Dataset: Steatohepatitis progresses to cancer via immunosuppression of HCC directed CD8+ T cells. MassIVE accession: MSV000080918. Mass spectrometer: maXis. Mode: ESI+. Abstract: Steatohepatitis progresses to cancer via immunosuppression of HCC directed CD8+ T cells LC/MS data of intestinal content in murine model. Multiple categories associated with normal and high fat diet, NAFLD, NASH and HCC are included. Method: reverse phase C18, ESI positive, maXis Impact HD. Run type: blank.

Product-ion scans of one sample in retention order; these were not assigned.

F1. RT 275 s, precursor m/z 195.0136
{"peakList": [[135.0428, 100], [136.0508, 72], [185.0222, 70], [89.0546, 64], [173.9819, 61], [139.0674, 40], [159.0881, 40], [133.0848, 39], [110.9775, 30], [131.0014, 28], [129.9628, 26], [170.9743, 26], [95.0827, 21], [86.9774, 17], [152.9333, 16]]}

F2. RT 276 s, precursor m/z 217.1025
{"peakList": [[217.1012, 100], [148.0876, 17], [163.1136, 14], [82.9609, 13], [194.9871, 13], [133.9277, 12], [181.0588, 12], [132.9599, 11], [142.0765, 11], [140.9975, 10], [155.9775, 10], [200.9304, 10], [167.0169, 10], [212.9892, 10], [140.0011, 9], [175.0304, 9], [176.9501, 9], [176.9973, 9], [196.0191, 9], [200.1327, 9], [143.9564, 9], [159.0047, 5]]}

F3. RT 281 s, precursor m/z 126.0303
{"peakList": [[84.9596, 100], [102.9832, 19], [123.0562, 14], [126.0294, 14], [117.0104, 14], [107.0889, 12]]}

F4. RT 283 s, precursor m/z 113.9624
{"peakList": [[113.9636, 100], [112.0168, 18], [90.9461, 17]]}

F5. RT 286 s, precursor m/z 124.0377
{"peakList": [[124.0389, 100], [106.0254, 3], [99.9472, 2]]}

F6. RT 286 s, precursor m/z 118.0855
{"peakList": [[118.0845, 100], [110.0299, 7]]}

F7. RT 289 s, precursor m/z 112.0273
{"peakList": [[112.0284, 100], [93.0194, 41], [106.0282, 13], [89.0132, 11], [78.9992, 10], [99.0187, 10], [100.0123, 10], [107.0099, 10], [88.0207, 9], [90.9485, 9], [84.0128, 9], [75.0079, 7], [84.9346, 7], [98.9489, 6]]}

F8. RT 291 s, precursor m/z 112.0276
{"peakList": [[112.0273, 100], [84.0150, 15], [75.0134, 13], [88.0079, 13], [92.0181, 10], [106.0293, 10], [107.0131, 9], [90.0162, 9], [97.0078, 8], [89.0030, 8]]}

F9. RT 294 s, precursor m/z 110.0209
{"peakList": [[87.0043, 100], [99.0135, 66], [78.0033, 18], [96.0082, 14], [98.0152, 14], [96.1099, 5]]}

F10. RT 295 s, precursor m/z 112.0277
{"peakList": [[112.0276, 100], [93.0191, 40], [98.0166, 30], [79.0182, 17], [100.0139, 13], [88.0059, 11], [84.9989, 11], [92.0081, 9], [98.9841, 9], [99.0063, 9], [99.0180, 9], [84.0162, 8], [107.0228, 8], [90.0147, 8], [83.9924, 8], [106.0150, 7], [102.0098, 6], [103.0234, 6]]}

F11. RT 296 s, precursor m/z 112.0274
{"peakList": [[112.0280, 100], [93.0202, 20], [88.0037, 16], [81.8667, 14], [99.0188, 11], [106.0335, 11], [84.0151, 9], [98.0202, 9], [89.0016, 9], [98.0049, 8], [110.0950, 7], [100.0156, 6]]}

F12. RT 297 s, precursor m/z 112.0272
{"peakList": [[112.0291, 100], [93.0202, 37], [99.0211, 25], [97.0288, 23], [88.0231, 15], [104.0022, 13], [90.9478, 11], [75.0100, 11], [84.0142, 10]]}

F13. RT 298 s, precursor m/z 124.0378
{"peakList": [[124.0387, 100], [83.0615, 8], [84.9600, 4], [80.0488, 3], [122.0193, 3], [100.9415, 3]]}

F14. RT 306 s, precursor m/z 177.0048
{"peakList": [[177.0059, 100], [131.0029, 60], [149.0148, 58], [172.9559, 41], [116.0043, 32], [159.0028, 26], [114.9712, 18], [114.9302, 15]]}

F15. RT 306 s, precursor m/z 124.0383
{"peakList": [[124.0386, 100], [113.9615, 3]]}

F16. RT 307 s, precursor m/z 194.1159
{"peakList": [[194.1149, 100], [135.0401, 25], [158.0120, 14], [112.9933, 12], [161.0326, 11], [111.9945, 10], [152.9353, 10], [170.0222, 9], [148.9841, 8], [149.0046, 8], [113.9635, 8], [120.0836, 8], [163.0947, 8], [167.0235, 8], [170.9530, 8], [130.0685, 8], [159.9399, 7], [175.9102, 7], [167.0059, 7], [154.9634, 7], [164.9808, 7], [171.9530, 6]]}

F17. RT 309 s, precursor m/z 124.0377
{"peakList": [[124.0388, 100], [113.9630, 6]]}

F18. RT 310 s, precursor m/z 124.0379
{"peakList": [[124.0371, 100], [78.0346, 9], [83.0644, 4], [113.9616, 4], [120.0439, 3]]}

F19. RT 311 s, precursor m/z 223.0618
{"peakList": [[223.0596, 100], [126.9655, 14], [102.9459, 12], [167.0154, 11], [123.9669, 10], [178.9955, 10], [202.0730, 10], [83.0891, 10], [135.0059, 10], [150.0226, 10], [211.0339, 10], [186.0239, 9], [198.9712, 9], [149.0257, 8], [189.0309, 8], [182.9476, 8], [146.9697, 7], [182.9811, 7], [175.9089, 7], [207.0292, 7], [211.1440, 7], [141.0042, 6], [166.9802, 6], [214.0956, 6], [159.9651, 6], [191.0099, 6], [180.9877, 6], [203.9852, 6], [149.1023, 4], [210.0036, 4]]}

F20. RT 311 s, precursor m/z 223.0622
{"peakList": [[223.0601, 100], [182.9464, 21], [206.9682, 20], [130.9969, 18], [139.9774, 16], [178.1043, 15], [191.1301, 15], [177.0532, 13], [125.0209, 12], [142.9761, 12], [110.9745, 12], [210.0111, 12], [126.1269, 10], [149.0179, 9], [116.9846, 8], [182.0584, 8], [209.0005, 8], [206.1963, 8], [208.0387, 7], [209.0331, 7], [216.9997, 7], [193.0040, 5]]}

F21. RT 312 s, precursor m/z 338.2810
{"peakList": [[338.2804, 100], [226.1530, 23], [227.1564, 11], [116.0737, 10], [130.9984, 8], [289.0324, 6], [304.0686, 6], [242.9816, 5], [263.0023, 5], [279.0870, 5], [111.1153, 5], [266.9807, 5], [277.1834, 5], [281.0007, 5], [153.1248, 5], [249.0224, 5], [274.9890, 5], [294.9512, 5], [244.9119, 4], [277.0844, 4], [336.1408, 4], [166.1391, 4], [314.9078, 4], [208.1427, 4], [287.1607, 4], [297.0300, 4], [298.9969, 4], [311.1826, 4], [312.9674, 4], [126.1035, 3], [149.0120, 3], [244.9955, 3], [160.9932, 3], [279.2319, 3], [319.1910, 3], [331.2124, 3]]}

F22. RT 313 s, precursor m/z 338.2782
{"peakList": [[338.2770, 100], [226.1548, 20], [166.1345, 8], [264.9586, 4], [255.9976, 2], [186.9241, 2], [303.0679, 2], [302.0488, 2], [274.9940, 2], [112.9202, 2], [153.1259, 2], [320.0865, 2], [132.9794, 2], [152.0271, 2], [155.1340, 2], [101.9000, 2], [143.0901, 2], [149.0116, 2], [295.2621, 2], [263.9983, 2], [217.0004, 2], [222.9379, 2], [125.1061, 1], [221.1437, 1], [244.9784, 1], [313.1957, 1], [227.1525, 1], [244.9037, 1], [249.0360, 1], [263.0139, 1], [336.2191, 1], [276.9293, 1]]}

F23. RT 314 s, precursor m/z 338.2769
{"peakList": [[338.2771, 100], [226.1524, 15], [273.0076, 3], [271.1275, 3], [274.9962, 3], [219.1003, 2], [195.1749, 2], [242.0921, 2], [326.0786, 2], [336.2629, 2], [123.0915, 2], [299.1415, 2], [255.0494, 2], [319.2058, 2], [314.0245, 2], [256.9980, 2], [142.0851, 2], [203.0230, 2], [251.0815, 2], [294.9589, 2], [161.0009, 2], [273.2649, 2], [169.0198, 2], [227.1583, 2], [311.1833, 2], [321.2137, 2], [336.6956, 2], [218.9275, 1], [253.0954, 1], [114.0911, 1], [164.9020, 1], [236.9286, 1], [254.2098, 1], [277.9475, 1], [154.1322, 1], [263.0053, 1]]}

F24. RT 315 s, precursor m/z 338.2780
{"peakList": [[338.2779, 100], [226.1530, 21], [276.8584, 4], [181.0563, 3], [206.9710, 3], [312.0065, 3], [226.9073, 3], [148.0845, 3], [336.2225, 3], [267.0268, 3], [268.0376, 3], [275.0857, 3], [301.1125, 3], [228.1608, 3], [314.9144, 3], [262.9541, 3], [180.0029, 3], [226.2499, 3], [329.1956, 3], [156.0853, 2], [198.1230, 2], [227.1557, 2], [303.0588, 2], [152.1165, 2], [167.1284, 2], [167.8773, 1]]}

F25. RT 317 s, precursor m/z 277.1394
{"peakList": [[277.1372, 100], [123.1149, 21], [212.0246, 12], [83.0103, 10], [258.0256, 10], [144.0884, 9], [169.9388, 8], [231.9297, 8], [177.0148, 8], [81.0692, 8], [178.9860, 7], [275.1631, 7], [145.0146, 6], [261.0521, 6], [206.9296, 6], [273.8912, 5], [186.9310, 5], [233.0626, 5], [239.1544, 4]]}

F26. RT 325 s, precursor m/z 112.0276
{"peakList": [[112.0287, 100], [93.0194, 26], [100.0266, 12], [75.0103, 12], [106.0316, 12], [87.0044, 11], [110.0157, 10], [109.0187, 10], [97.0275, 9], [107.0254, 9], [100.0151, 8]]}

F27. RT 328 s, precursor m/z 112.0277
{"peakList": [[112.0274, 100], [79.9993, 14], [83.9004, 14], [93.0124, 12], [97.0263, 11], [98.0067, 10], [88.0018, 10], [88.0232, 10], [110.0156, 10]]}

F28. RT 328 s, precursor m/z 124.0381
{"peakList": [[124.0377, 100], [97.0698, 4], [112.0326, 3]]}

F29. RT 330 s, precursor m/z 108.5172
{"peakList": [[87.0065, 100], [96.0069, 48], [86.0075, 39], [99.9475, 29]]}

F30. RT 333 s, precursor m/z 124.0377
{"peakList": [[124.0386, 100], [116.9733, 4], [112.0248, 2]]}

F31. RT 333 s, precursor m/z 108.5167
{"peakList": [[98.5110, 100], [97.5130, 27], [89.7378, 12], [87.0033, 10], [98.5752, 10], [108.5188, 9], [98.7667, 8], [98.2798, 6], [105.0110, 6], [106.0254, 6]]}

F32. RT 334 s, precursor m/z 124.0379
{"peakList": [[124.0377, 100], [84.9587, 10], [80.0487, 9], [121.0443, 6], [121.0232, 5], [99.9471, 4], [113.9695, 4], [115.9620, 2]]}

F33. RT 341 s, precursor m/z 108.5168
{"peakList": [[96.0120, 100], [87.0010, 67], [78.0002, 55], [86.0075, 38], [100.0159, 32], [105.0851, 18]]}

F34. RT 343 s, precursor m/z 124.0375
{"peakList": [[124.0377, 100], [90.9472, 8], [109.9953, 4], [84.9578, 3]]}

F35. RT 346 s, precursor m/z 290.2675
{"peakList": [[290.2640, 100], [155.1043, 19], [288.2444, 16], [238.0385, 16], [257.2313, 11], [135.1087, 11], [237.9859, 11], [192.8389, 10], [90.9766, 9], [122.0766, 9], [95.0858, 9], [179.0064, 9], [250.0531, 8], [224.9377, 8], [235.2016, 8], [229.0365, 8]]}

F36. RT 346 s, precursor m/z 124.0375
{"peakList": [[124.0381, 100], [83.0611, 4], [86.0794, 4], [91.0246, 4], [101.0308, 3], [109.9441, 2]]}

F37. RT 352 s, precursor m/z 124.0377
{"peakList": [[124.0379, 100], [78.0335, 10], [122.0132, 6], [79.0205, 5], [84.9575, 3], [100.9402, 2], [101.0138, 2]]}

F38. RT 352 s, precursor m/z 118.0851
{"peakList": [[118.0846, 100], [98.0199, 11], [108.0129, 4], [113.0240, 4]]}

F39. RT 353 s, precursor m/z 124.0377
{"peakList": [[124.0385, 100], [80.0478, 4], [95.0220, 3], [116.9700, 3]]}

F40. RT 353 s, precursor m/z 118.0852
{"peakList": [[118.0843, 100], [96.0090, 11]]}
